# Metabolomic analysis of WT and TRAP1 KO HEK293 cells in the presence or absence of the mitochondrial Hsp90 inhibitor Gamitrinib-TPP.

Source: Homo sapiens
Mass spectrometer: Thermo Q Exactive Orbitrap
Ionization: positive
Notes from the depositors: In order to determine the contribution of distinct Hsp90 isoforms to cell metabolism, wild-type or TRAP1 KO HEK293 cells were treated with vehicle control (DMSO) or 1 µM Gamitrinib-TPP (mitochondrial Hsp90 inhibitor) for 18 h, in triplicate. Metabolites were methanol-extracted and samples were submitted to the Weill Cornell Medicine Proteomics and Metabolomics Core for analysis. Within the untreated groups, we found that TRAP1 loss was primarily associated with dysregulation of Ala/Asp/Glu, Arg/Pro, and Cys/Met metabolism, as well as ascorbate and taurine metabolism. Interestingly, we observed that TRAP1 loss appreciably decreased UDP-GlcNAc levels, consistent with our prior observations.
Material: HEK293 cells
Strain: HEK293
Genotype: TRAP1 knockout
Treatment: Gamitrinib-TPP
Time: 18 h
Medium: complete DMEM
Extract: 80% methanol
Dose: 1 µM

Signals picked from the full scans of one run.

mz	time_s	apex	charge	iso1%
116.056	516	3.9e4	-	-
428.125	516	3.6e4	-	-
175.119	516	3.5e4	-	-
332.106	516	3.4e4	-	-
214.038	516	3.3e4	-	-
263.061	516	3.2e4	-	-
448.104	516	2.6e4	-	-
94.045	516	2.2e4	-	-
333.041	516	2.2e4	-	-
331.117	516	2.1e4	-	-
386.177	516	2.0e4	-	-
310.107	516	2.0e4	-	-
76.076	516	2.0e4	-	-
198.061	516	1.9e4	-	-
147.113	516	1.9e4	-	-
243.101	516	1.6e4	-	-
103.131	516	1.6e4	-	-
93.045	516	1.5e4	-	-
241.079	517	1.6e5	-	-
138.052	517	1.5e5	-	-
255.065	517	1.4e5	-	-
219.097	517	1.3e5	-	-
258.991	517	1.0e5	-	-
201.061	517	6.7e4	-	-
176.008	517	6.3e4	-	-
406.143	517	6.1e4	1	31
384.161	517	6.1e4	-	-
139.018	517	4.9e4	-	-
116.087	517	4.5e4	-	-
410.015	517	4.1e4	-	-
426.109	517	3.9e4	-	-
374.054	517	2.7e4	-	-
365.063	517	2.6e4	-	-
207.081	517	2.5e4	-	-
123.100	517	2.4e4	-	-
444.102	517	2.4e4	-	-
140.082	517	2.4e4	-	-
442.086	517	2.3e4	-	-
329.119	517	2.2e4	-	-
561.040	517	1.9e4	-	-
